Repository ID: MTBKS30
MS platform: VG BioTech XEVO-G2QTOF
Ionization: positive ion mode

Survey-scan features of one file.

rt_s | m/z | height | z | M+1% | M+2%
519 | 101.069 | 1.0e2 | - | - | -
519 | 297.246 | 2.3e2 | - | - | -
519 | 91.506 | 1.5e2 | - | - | -
519 | 186.956 | 1.5e2 | - | - | -
519 | 227.205 | 1.4e2 | - | - | -
519 | 337.282 | 1.1e2 | - | - | -
519 | 355.095 | 1.4e2 | - | - | -
519 | 130.047 | 1.2e2 | - | - | -
520 | 449.103 | 2.4e2 | 1 | 22 | -
520 | 335.271 | 1.1e2 | - | - | -
520 | 186.980 | 2.4e2 | - | - | -
520 | 188.954 | 1.5e2 | - | - | -
520 | 505.212 | 1.0e2 | - | - | -
520 | 182.986 | 1.1e2 | - | - | -
521 | 110.020 | 2.6e2 | - | - | -
521 | 295.228 | 1.3e2 | - | - | -
521 | 335.196 | 1.1e2 | - | - | -
521 | 154.965 | 1.3e2 | - | - | -
521 | 158.966 | 1.1e2 | - | - | -
521 | 281.251 | 1.9e2 | - | - | -
521 | 251.196 | 1.5e2 | - | - | -
521 | 213.183 | 1.3e2 | - | - | -
522 | 225.185 | 1.4e2 | - | - | -
522 | 91.504 | 1.3e2 | - | - | -
523 | 112.520 | 2.0e2 | - | - | -
523 | 337.268 | 1.5e2 | - | - | -
523 | 171.148 | 1.4e2 | - | - | -
523 | 102.034 | 1.3e2 | - | - | -
523 | 281.247 | 1.3e2 | - | - | -
523 | 148.059 | 1.2e2 | - | - | -
524 | 224.163 | 1.2e2 | - | - | -
524 | 227.202 | 1.2e2 | - | - | -
524 | 335.263 | 1.7e2 | - | - | -
524 | 112.517 | 1.6e2 | - | - | -
524 | 188.959 | 1.4e2 | - | - | -
525 | 139.988 | 3.2e2 | - | - | -
525 | 153.129 | 1.3e2 | - | - | -
525 | 455.284 | 1.0e2 | - | - | -
525 | 337.274 | 2.3e2 | - | - | -
525 | 297.235 | 1.2e2 | - | - | -
525 | 195.993 | 1.9e2 | - | - | -
525 | 156.992 | 1.8e2 | - | - | -
525 | 160.099 | 1.4e2 | - | - | -
525 | 163.039 | 3.7e2 | - | - | -
525 | 176.092 | 1.3e2 | - | - | -
525 | 151.037 | 1.2e2 | - | - | -
526 | 158.960 | 2.1e2 | - | - | -
526 | 140.994 | 1.5e2 | - | - | -
526 | 223.990 | 1.7e2 | - | - | -
526 | 355.104 | 1.6e2 | - | - | -
526 | 113.017 | 2.8e2 | - | - | -
526 | 523.277 | 1.4e2 | - | - | -
526 | 188.952 | 1.0e2 | - | - | -
527 | 153.123 | 1.0e2 | - | - | -
527 | 186.981 | 2.5e2 | - | - | -
527 | 130.051 | 1.9e2 | - | - | -
527 | 182.961 | 1.2e2 | - | - | -
527 | 199.168 | 1.0e2 | - | - | -
528 | 449.116 | 1.9e2 | - | - | -
528 | 94.045 | 1.6e2 | - | - | -
528 | 112.516 | 1.4e2 | - | - | -
528 | 163.041 | 3.6e2 | - | - | -
528 | 101.071 | 1.0e2 | - | - | -
528 | 223.989 | 1.7e2 | - | - | -
528 | 165.984 | 1.5e2 | - | - | -
529 | 111.520 | 3.8e2 | - | - | -
529 | 353.093 | 1.2e2 | - | - | -
529 | 449.101 | 1.4e2 | - | - | -
529 | 337.277 | 2.3e2 | - | - | -
529 | 335.197 | 1.3e2 | - | - | -
530 | 281.252 | 1.5e2 | - | - | -
530 | 128.949 | 1.3e2 | - | - | -
530 | 158.962 | 3.1e2 | - | - | -
530 | 182.983 | 1.1e2 | - | - | -
531 | 110.020 | 2.5e2 | - | - | -
531 | 153.128 | 1.8e2 | - | - | -
531 | 199.168 | 1.3e2 | - | - | -
531 | 89.507 | 1.3e2 | - | - | -
531 | 190.955 | 1.4e2 | - | - | -
531 | 297.242 | 2.9e2 | - | - | -
531 | 176.092 | 1.1e2 | - | - | -
532 | 140.993 | 1.4e2 | - | - | -
532 | 148.058 | 1.4e2 | - | - | -
533 | 112.515 | 1.6e2 | - | - | -
534 | 188.954 | 1.1e2 | - | - | -
534 | 91.502 | 2.1e2 | - | - | -
534 | 147.928 | 1.7e2 | - | - | -
534 | 337.273 | 1.7e2 | - | - | -
534 | 188.960 | 1.5e2 | - | - | -
534 | 131.533 | 1.9e2 | - | - | -
534 | 449.109 | 1.4e2 | - | - | -
534 | 102.034 | 1.2e2 | - | - | -
534 | 130.966 | 1.5e2 | - | - | -
534 | 109.519 | 1.5e2 | - | - | -
534 | 284.913 | 1.4e2 | - | - | -
534 | 335.256 | 1.1e2 | - | - | -
534 | 449.093 | 1.4e2 | - | - | -
534 | 190.957 | 1.1e2 | - | - | -
534 | 182.961 | 1.1e2 | - | - | -
535 | 113.020 | 1.8e2 | - | - | -
535 | 337.268 | 1.5e2 | - | - | -
535 | 171.148 | 1.1e2 | - | - | -
535 | 139.988 | 3.7e2 | - | - | -
535 | 91.505 | 1.7e2 | - | - | -
535 | 186.976 | 1.4e2 | - | - | -
536 | 295.224 | 1.1e2 | - | - | -
536 | 158.960 | 2.8e2 | - | - | -
536 | 156.991 | 1.5e2 | - | - | -
537 | 90.508 | 3.9e2 | - | - | -
537 | 335.194 | 1.1e2 | - | - | -
537 | 173.130 | 1.1e2 | - | - | -
537 | 437.272 | 1.7e2 | - | - | -
537 | 147.935 | 1.3e2 | - | - | -
537 | 449.101 | 1.3e2 | - | - | -
537 | 139.991 | 1.0e2 | - | - | -
537 | 149.930 | 1.6e2 | - | - | -
538 | 223.987 | 2.9e2 | - | - | -
538 | 128.950 | 1.1e2 | - | - | -
538 | 284.916 | 1.0e2 | - | - | -
539 | 163.038 | 3.5e2 | - | - | -
539 | 139.984 | 2.8e2 | - | - | -
539 | 140.993 | 2.2e2 | - | - | -
539 | 151.029 | 1.4e2 | - | - | -
539 | 111.515 | 1.1e2 | - | - | -
539 | 225.185 | 1.7e2 | - | - | -
539 | 153.129 | 1.1e2 | - | - | -
539 | 223.991 | 1.7e2 | - | - | -
539 | 149.930 | 1.4e2 | - | - | -
539 | 112.519 | 2.2e2 | - | - | -
539 | 279.234 | 2.6e2 | - | - | -
539 | 91.505 | 1.9e2 | - | - | -
539 | 90.509 | 1.7e2 | - | - | -
540 | 251.137 | 1.4e2 | - | - | -
540 | 94.046 | 2.0e2 | - | - | -
540 | 158.962 | 2.6e2 | - | - | -
540 | 449.104 | 2.0e2 | - | - | -
540 | 130.050 | 1.1e2 | - | - | -
540 | 140.999 | 1.0e2 | - | - | -
541 | 142.992 | 1.3e2 | - | - | -
541 | 110.022 | 1.2e2 | - | - | -
541 | 181.160 | 1.2e2 | - | - | -
541 | 91.502 | 1.6e2 | - | - | -
541 | 165.982 | 1.4e2 | - | - | -
541 | 186.981 | 3.2e2 | - | - | -
541 | 165.985 | 1.1e2 | - | - | -
541 | 147.933 | 1.1e2 | - | - | -
542 | 141.985 | 1.2e2 | - | - | -
542 | 102.034 | 1.4e2 | - | - | -
542 | 527.197 | 1.0e2 | - | - | -
542 | 297.245 | 1.8e2 | - | - | -
542 | 153.125 | 1.2e2 | - | - | -
542 | 112.519 | 2.3e2 | - | - | -
542 | 128.105 | 1.4e2 | - | - | -
544 | 139.989 | 3.8e2 | - | - | -
544 | 91.504 | 2.8e2 | - | - | -
544 | 281.249 | 2.6e2 | - | - | -
544 | 297.240 | 2.2e2 | - | - | -
544 | 148.063 | 1.9e2 | - | - | -
544 | 381.084 | 1.4e2 | - | - | -
544 | 199.170 | 1.1e2 | - | - | -
544 | 180.003 | 1.1e2 | - | - | -
544 | 335.201 | 1.0e2 | - | - | -
545 | 163.042 | 2.1e2 | - | - | -
545 | 449.103 | 1.3e2 | - | - | -
545 | 109.521 | 1.0e2 | - | - | -
545 | 337.276 | 1.9e2 | - | - | -
545 | 195.991 | 1.9e2 | - | - | -
545 | 355.105 | 2.8e2 | - | - | -
545 | 186.983 | 2.1e2 | - | - | -
545 | 284.334 | 2.1e2 | - | - | -
545 | 188.955 | 1.2e2 | - | - | -
545 | 140.993 | 1.6e2 | - | - | -
545 | 223.985 | 1.4e2 | - | - | -
545 | 255.235 | 1.3e2 | - | - | -
545 | 148.058 | 1.1e2 | - | - | -
546 | 251.139 | 1.3e2 | - | - | -
546 | 178.990 | 1.2e2 | - | - | -
546 | 141.982 | 1.7e2 | - | - | -
546 | 176.090 | 2.0e2 | - | - | -
546 | 182.962 | 1.4e2 | - | - | -
546 | 91.503 | 2.6e2 | 1 | 11 | -
547 | 112.520 | 2.5e2 | - | - | -
547 | 130.048 | 1.3e2 | - | - | -
547 | 160.097 | 2.0e2 | - | - | -
547 | 337.270 | 1.6e2 | - | - | -
547 | 200.128 | 1.1e2 | - | - | -
547 | 99.512 | 1.0e2 | - | - | -
547 | 279.238 | 2.1e2 | - | - | -
547 | 101.068 | 1.3e2 | - | - | -
548 | 111.521 | 3.8e2 | - | - | -
548 | 147.929 | 1.2e2 | - | - | -
548 | 188.961 | 1.3e2 | - | - | -
548 | 139.989 | 3.3e2 | - | - | -
548 | 165.983 | 1.2e2 | - | - | -
549 | 279.231 | 3.1e2 | - | - | -
549 | 297.236 | 1.4e2 | - | - | -
549 | 171.151 | 1.1e2 | - | - | -
549 | 156.991 | 2.7e2 | - | - | -
549 | 281.250 | 2.0e2 | - | - | -
549 | 355.111 | 1.2e2 | - | - | -
549 | 113.016 | 3.5e2 | - | - | -
549 | 153.127 | 1.6e2 | - | - | -
549 | 353.212 | 1.5e2 | - | - | -
550 | 223.990 | 1.8e2 | - | - | -
550 | 200.198 | 1.9e2 | - | - | -
550 | 195.996 | 1.1e2 | - | - | -
550 | 163.040 | 2.9e2 | - | - | -
550 | 182.983 | 1.1e2 | - | - | -
550 | 381.076 | 1.1e2 | - | - | -
550 | 449.105 | 1.9e2 | - | - | -
550 | 223.994 | 1.2e2 | - | - | -
551 | 139.991 | 3.9e2 | - | - | -
551 | 188.957 | 1.7e2 | - | - | -
551 | 131.532 | 2.0e2 | - | - | -
552 | 223.991 | 1.1e2 | - | - | -
552 | 149.935 | 1.1e2 | - | - | -
552 | 132.532 | 1.4e2 | - | - | -
552 | 176.096 | 1.1e2 | - | - | -
553 | 112.519 | 2.4e2 | - | - | -
553 | 160.095 | 1.8e2 | - | - | -
553 | 255.234 | 1.4e2 | - | - | -
554 | 139.987 | 3.6e2 | - | - | -
554 | 163.042 | 2.4e2 | - | - | -
554 | 186.986 | 2.0e2 | - | - | -
554 | 284.907 | 1.2e2 | - | - | -
554 | 335.198 | 1.2e2 | - | - | -
554 | 109.520 | 1.1e2 | - | - | -
555 | 158.961 | 2.4e2 | - | - | -
555 | 281.249 | 1.3e2 | - | - | -
555 | 101.067 | 1.1e2 | - | - | -
555 | 648.194 | 1.0e2 | - | - | -
555 | 153.127 | 1.6e2 | - | - | -
556 | 149.930 | 1.7e2 | - | - | -
556 | 102.034 | 1.2e2 | - | - | -
556 | 182.961 | 1.6e2 | - | - | -
556 | 131.536 | 1.5e2 | - | - | -
556 | 355.107 | 1.3e2 | - | - | -
556 | 186.955 | 1.2e2 | - | - | -
556 | 163.037 | 3.1e2 | - | - | -
556 | 279.233 | 2.8e2 | - | - | -
556 | 449.109 | 1.6e2 | - | - | -
557 | 158.964 | 2.2e2 | - | - | -
557 | 153.128 | 1.3e2 | - | - | -
557 | 143.959 | 1.0e2 | - | - | -
557 | 130.048 | 1.3e2 | - | - | -
557 | 148.055 | 1.4e2 | - | - | -
557 | 99.513 | 1.2e2 | - | - | -
557 | 139.994 | 1.1e2 | - | - | -
557 | 478.279 | 1.5e2 | - | - | -
558 | 94.045 | 1.5e2 | - | - | -
558 | 478.298 | 3.7e2 | - | - | -
558 | 163.041 | 3.1e2 | - | - | -
558 | 112.518 | 2.5e2 | - | - | -
558 | 158.960 | 1.7e2 | - | - | -
558 | 102.031 | 1.5e2 | - | - | -
558 | 223.996 | 1.2e2 | - | - | -
558 | 355.098 | 2.1e2 | - | - | -
558 | 147.931 | 1.8e2 | - | - | -
558 | 190.959 | 1.4e2 | - | - | -
559 | 520.349 | 3.7e2 | - | - | -
559 | 521.332 | 1.1e2 | - | - | -
559 | 478.289 | 2.6e2 | 1 | 22 | -
559 | 297.241 | 1.8e2 | - | - | -
559 | 160.098 | 1.2e2 | - | - | -
559 | 113.019 | 1.9e2 | - | - | -
559 | 186.980 | 3.7e2 | - | - | -
559 | 224.165 | 1.4e2 | - | - | -
559 | 182.964 | 1.3e2 | - | - | -
559 | 81.519 | 1.2e2 | - | - | -
560 | 279.234 | 2.1e2 | - | - | -
560 | 165.986 | 1.1e2 | - | - | -
560 | 451.160 | 1.1e2 | - | - | -
560 | 142.126 | 2.6e2 | - | - | -
560 | 186.985 | 2.6e2 | - | - | -
561 | 281.246 | 2.2e2 | - | - | -
561 | 140.996 | 1.8e2 | - | - | -
561 | 478.304 | 1.1e2 | - | - | -
561 | 147.934 | 1.0e2 | - | - | -
561 | 188.957 | 2.1e2 | - | - | -
561 | 195.990 | 1.3e2 | - | - | -
561 | 110.020 | 2.9e2 | - | - | -
561 | 109.520 | 1.5e2 | - | - | -
561 | 284.906 | 1.3e2 | - | - | -
561 | 130.050 | 2.1e2 | - | - | -
561 | 267.173 | 1.6e2 | - | - | -
561 | 160.097 | 1.4e2 | - | - | -
562 | 279.231 | 1.9e2 | - | - | -
562 | 149.927 | 1.1e2 | - | - | -
562 | 200.124 | 1.2e2 | - | - | -
562 | 131.532 | 4.0e2 | - | - | -
562 | 153.128 | 1.1e2 | - | - | -
562 | 101.068 | 1.1e2 | - | - | -
563 | 147.930 | 1.4e2 | - | - | -
563 | 113.021 | 1.3e2 | - | - | -
563 | 156.991 | 2.0e2 | - | - | -
565 | 163.039 | 3.3e2 | - | - | -
565 | 190.956 | 1.7e2 | - | - | -
565 | 94.545 | 1.1e2 | - | - | -
565 | 648.207 | 1.0e2 | - | - | -
565 | 449.105 | 1.1e2 | - | - | -
566 | 160.094 | 1.5e2 | - | - | -
566 | 158.958 | 1.4e2 | - | - | -
566 | 297.245 | 1.0e2 | - | - | -
566 | 112.519 | 2.7e2 | - | - | -
566 | 255.226 | 1.4e2 | - | - | -
566 | 148.057 | 1.3e2 | - | - | -
566 | 176.091 | 1.3e2 | - | - | -
567 | 156.986 | 1.0e2 | - | - | -
567 | 186.985 | 2.3e2 | - | - | -
567 | 279.229 | 2.2e2 | - | - | -
567 | 284.909 | 1.5e2 | - | - | -
567 | 113.016 | 2.6e2 | - | - | -
567 | 91.506 | 2.1e2 | - | - | -
567 | 255.234 | 1.9e2 | - | - | -
567 | 176.093 | 1.7e2 | - | - | -
567 | 149.934 | 1.0e2 | - | - | -
567 | 156.991 | 1.9e2 | - | - | -
568 | 160.097 | 1.2e2 | - | - | -
568 | 113.019 | 2.5e2 | - | - | -
568 | 355.103 | 2.0e2 | - | - | -
568 | 227.202 | 1.1e2 | - | - | -
568 | 151.033 | 1.0e2 | - | - | -
568 | 163.036 | 3.6e2 | - | - | -
568 | 355.095 | 1.4e2 | - | - | -
568 | 94.045 | 1.3e2 | - | - | -
568 | 223.988 | 2.9e2 | - | - | -
568 | 149.930 | 1.4e2 | - | - | -
569 | 110.018 | 2.0e2 | - | - | -
569 | 281.244 | 1.8e2 | - | - | -
569 | 182.960 | 1.6e2 | - | - | -
569 | 200.125 | 1.4e2 | - | - | -
570 | 190.958 | 1.9e2 | - | - | -
570 | 449.111 | 1.6e2 | - | - | -
570 | 141.984 | 2.4e2 | - | - | -
570 | 253.215 | 1.0e2 | - | - | -
571 | 113.018 | 2.5e2 | - | - | -
571 | 160.096 | 1.8e2 | - | - | -
571 | 140.994 | 1.7e2 | - | - | -
571 | 186.981 | 3.1e2 | - | - | -
571 | 279.229 | 2.2e2 | - | - | -
571 | 110.022 | 1.7e2 | - | - | -
571 | 171.147 | 1.6e2 | - | - | -
571 | 91.503 | 2.6e2 | - | - | -
571 | 449.106 | 1.8e2 | - | - | -
571 | 113.013 | 1.5e2 | - | - | -
572 | 163.039 | 3.5e2 | - | - | -
572 | 158.960 | 2.2e2 | - | - | -
572 | 110.019 | 1.6e2 | - | - | -
572 | 147.933 | 1.1e2 | - | - | -
572 | 148.056 | 1.2e2 | - | - | -
572 | 91.508 | 1.2e2 | - | - | -
572 | 99.513 | 1.1e2 | - | - | -
572 | 112.516 | 2.0e2 | - | - | -
572 | 114.016 | 1.2e2 | - | - | -
572 | 239.198 | 1.1e2 | - | - | -
573 | 140.996 | 2.3e2 | - | - | -
573 | 141.984 | 1.7e2 | - | - | -
573 | 281.252 | 3.2e2 | - | - | -
573 | 142.125 | 3.0e2 | - | - | -
573 | 255.238 | 1.7e2 | - | - | -
573 | 188.959 | 1.1e2 | - | - | -
573 | 449.118 | 1.4e2 | - | - | -
575 | 94.043 | 2.4e2 | - | - | -
575 | 153.124 | 1.2e2 | - | - | -
575 | 165.984 | 1.1e2 | - | - | -
575 | 131.531 | 2.2e2 | - | - | -
575 | 355.097 | 1.6e2 | - | - | -
575 | 160.096 | 1.5e2 | - | - | -
575 | 153.130 | 1.4e2 | - | - | -
575 | 147.929 | 1.2e2 | - | - | -
576 | 354.406 | 3.6e2 | 1 | 33 | -
576 | 147.935 | 1.0e2 | - | - | -
576 | 169.978 | 1.0e2 | - | - | -
576 | 449.113 | 2.2e2 | - | - | -
576 | 158.965 | 1.4e2 | - | - | -
577 | 186.979 | 3.6e2 | - | - | -
577 | 354.415 | 2.7e2 | - | - | -
577 | 190.953 | 1.6e2 | - | - | -
577 | 527.192 | 1.0e2 | - | - | -
577 | 91.503 | 2.4e2 | - | - | -
577 | 132.531 | 1.2e2 | - | - | -
577 | 140.995 | 1.9e2 | - | - | -
577 | 141.979 | 1.3e2 | - | - | -
577 | 114.018 | 1.0e2 | - | - | -
577 | 449.106 | 1.8e2 | - | - | -
577 | 110.017 | 1.6e2 | - | - | -
578 | 200.134 | 1.3e2 | - | - | -
578 | 148.063 | 1.3e2 | - | - | -
578 | 165.984 | 1.0e2 | - | - | -
578 | 200.127 | 1.2e2 | - | - | -
578 | 110.023 | 1.2e2 | - | - | -
578 | 255.235 | 1.9e2 | - | - | -
578 | 284.911 | 1.5e2 | - | - | -
578 | 160.098 | 1.4e2 | - | - | -
578 | 355.107 | 1.3e2 | - | - | -
578 | 143.958 | 1.2e2 | - | - | -
578 | 176.094 | 1.6e2 | - | - | -
578 | 102.033 | 1.3e2 | - | - | -
578 | 99.513 | 1.1e2 | - | - | -
578 | 182.965 | 1.1e2 | - | - | -
